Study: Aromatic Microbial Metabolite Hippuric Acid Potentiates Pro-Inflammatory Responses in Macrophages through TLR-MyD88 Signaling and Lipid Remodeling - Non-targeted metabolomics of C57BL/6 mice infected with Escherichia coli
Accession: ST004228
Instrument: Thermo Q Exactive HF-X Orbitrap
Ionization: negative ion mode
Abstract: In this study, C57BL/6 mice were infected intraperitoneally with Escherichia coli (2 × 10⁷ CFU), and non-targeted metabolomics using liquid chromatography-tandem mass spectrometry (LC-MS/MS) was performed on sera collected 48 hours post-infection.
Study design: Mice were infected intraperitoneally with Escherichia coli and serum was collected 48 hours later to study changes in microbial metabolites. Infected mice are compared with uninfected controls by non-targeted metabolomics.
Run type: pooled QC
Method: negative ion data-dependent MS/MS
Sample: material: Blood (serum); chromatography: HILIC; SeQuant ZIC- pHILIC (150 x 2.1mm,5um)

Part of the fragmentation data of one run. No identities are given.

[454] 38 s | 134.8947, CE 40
strong (>30%): 134.8947
weak (<5%): 56.9839 93.0349 99.9261 107.0508

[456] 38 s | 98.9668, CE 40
strong (>30%): 56.6843 93.7147

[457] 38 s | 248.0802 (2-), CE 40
strong (>30%): 184.0021 248.0802
medium (5-30%): 79.9574 105.7470 176.9940 184.5042 429.9739
weak (<5%): 51.5070 115.9328 204.9986

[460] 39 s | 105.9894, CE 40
strong (>30%): 59.9964 78.9590
medium (5-30%): 63.6062 65.7356 65.7400 67.7972 68.9263

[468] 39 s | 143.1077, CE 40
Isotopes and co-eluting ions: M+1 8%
strong (>30%): 99.9258
medium (5-30%): 54.9947 57.6811 59.2349 69.4407

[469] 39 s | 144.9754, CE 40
strong (>30%): 50.1904 61.5443 81.7658 97.5625

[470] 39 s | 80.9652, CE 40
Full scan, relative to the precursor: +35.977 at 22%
strong (>30%): 80.9653
weak (<5%): 53.0169 78.9590

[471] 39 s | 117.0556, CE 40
strong (>30%): 99.9259

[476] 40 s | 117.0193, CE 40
strong (>30%): 99.9259

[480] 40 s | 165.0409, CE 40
strong (>30%): 121.0294 149.0096
medium (5-30%): 74.9910 147.8934 165.0416
weak (<5%): 56.9221 83.9627 91.0221 93.0017 136.0533

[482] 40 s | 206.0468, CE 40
strong (>30%): 78.9592 125.9292 166.0545 196.8950
medium (5-30%): 79.9576 178.8852 180.9008

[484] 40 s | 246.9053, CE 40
strong (>30%): 246.9056
medium (5-30%): 69.0678 158.9851
